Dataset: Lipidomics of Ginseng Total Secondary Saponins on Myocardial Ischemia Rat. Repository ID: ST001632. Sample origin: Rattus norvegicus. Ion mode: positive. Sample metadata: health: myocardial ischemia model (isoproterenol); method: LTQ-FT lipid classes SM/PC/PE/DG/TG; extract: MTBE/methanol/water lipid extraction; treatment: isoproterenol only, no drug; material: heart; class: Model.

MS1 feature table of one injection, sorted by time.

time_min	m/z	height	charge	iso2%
7.31	665.266	7.2e3	-	-
7.33	605.284	5.7e3	-	-
7.36	430.353	7.3e3	-	-
7.40	452.277	8.0e3	-	-
7.93	496.374	6.3e3	-	-
8.38	522.372	7.5e3	-	-
8.67	441.188	3.5e3	-	-
8.88	827.440	5.3e3	-	-
8.88	456.309	4.7e3	-	-
8.91	524.358	7.9e3	-	-
8.91	494.324	5.8e3	-	-
8.91	439.282	3.0e3	-	-
8.93	547.356	7.1e3	-	-
8.95	928.665	4.1e3	-	-
9.00	556.340	6.9e3	-	-
9.20	482.300	5.9e3	-	-
9.45	712.194	7.3e3	-	-
9.51	703.500	4.1e3	-	-
9.53	712.195	6.9e3	-	-
9.61	810.627	3.5e3	-	-
9.68	816.584	4.8e3	-	-
9.69	827.439	3.5e3	-	-
9.71	518.322	3.2e3	-	-
9.76	712.245	7.5e3	-	-
9.78	645.211	6.5e3	-	-
9.78	439.318	4.2e3	-	-
9.84	484.340	5.9e3	-	-
9.84	825.539	4.8e3	-	-
9.87	863.488	4.5e3	-	-
9.91	705.268	3.2e3	-	-
9.92	588.409	3.7e3	-	-
9.96	717.467	2.4e3	-	-
9.97	524.371	3.7e3	-	-
9.99	488.283	2.2e3	-	-
10.01	526.292	2.1e3	-	-
10.03	482.324	5.0e3	-	-
10.04	465.297	7.7e3	-	-
10.04	537.295	4.5e3	-	-
10.09	681.518	3.4e3	-	-
10.13	697.541	3.1e3	-	-
10.24	928.664	4.5e3	-	-
10.24	705.268	2.9e3	-	-
10.26	645.211	3.4e3	-	-
10.28	810.624	2.7e3	-	-
10.33	496.436	8.3e3	-	-
10.37	441.189	4.0e3	-	-
10.60	490.425	7.9e3	-	-
10.63	681.519	4.9e3	-	-
10.84	942.504	6.8e3	-	-
10.87	606.449	7.0e3	-	-
10.93	969.484	7.4e3	-	-
10.93	703.500	6.8e3	-	-
11.10	429.231	4.0e3	-	-
11.15	798.557	4.1e3	-	-
11.21	717.466	7.8e3	-	-
11.60	882.462	7.2e3	-	-
13.80	680.479	6.4e3	-	-
13.82	793.560	5.5e3	-	-
13.94	681.518	4.9e3	-	-
13.96	403.232	6.6e3	-	-
14.26	787.603	8.3e3	-	-
14.31	783.572	7.1e3	-	-
14.33	441.189	7.2e3	-	-
14.33	697.541	5.8e3	-	-
14.33	830.550	5.4e3	-	-
14.34	794.602	5.0e3	-	-
14.39	793.556	4.2e3	-	-
14.41	413.266	3.9e3	-	-
14.42	927.661	8.0e3	-	-
14.45	697.540	4.7e3	-	-
14.52	760.584	6.4e3	-	-
14.66	681.518	8.0e3	-	-
14.67	792.554	7.9e3	-	-
14.77	880.761	5.0e3	-	-
15.67	924.760	6.1e3	-	-
15.70	878.728	8.0e3	-	-
16.37	830.551	7.6e3	-	-
16.40	899.790	7.3e3	-	-
16.77	928.664	7.7e3	-	-
16.81	879.742	4.2e3	-	-
16.91	830.551	8.3e3	-	-
17.02	810.598	5.0e3	-	-
17.06	403.232	6.3e3	-	-
17.45	703.501	7.7e3	-	-
17.47	830.551	7.2e3	-	-
17.55	813.658	8.1e3	-	-
17.55	681.518	7.3e3	-	-
17.55	905.681	7.3e3	-	-
17.55	837.810	7.2e3	-	-
17.56	895.715	6.5e3	-	-
17.63	873.774	6.5e3	-	-
17.67	897.730	7.1e3	-	-
17.69	898.733	6.5e3	-	-
17.75	813.658	5.4e3	-	-
17.80	895.713	4.6e3	-	-
17.93	953.793	8.1e3	-	-
17.99	886.791	7.5e3	-	-
18.10	813.659	5.5e3	-	-
18.18	897.731	6.0e3	-	-
18.25	849.773	7.8e3	-	-
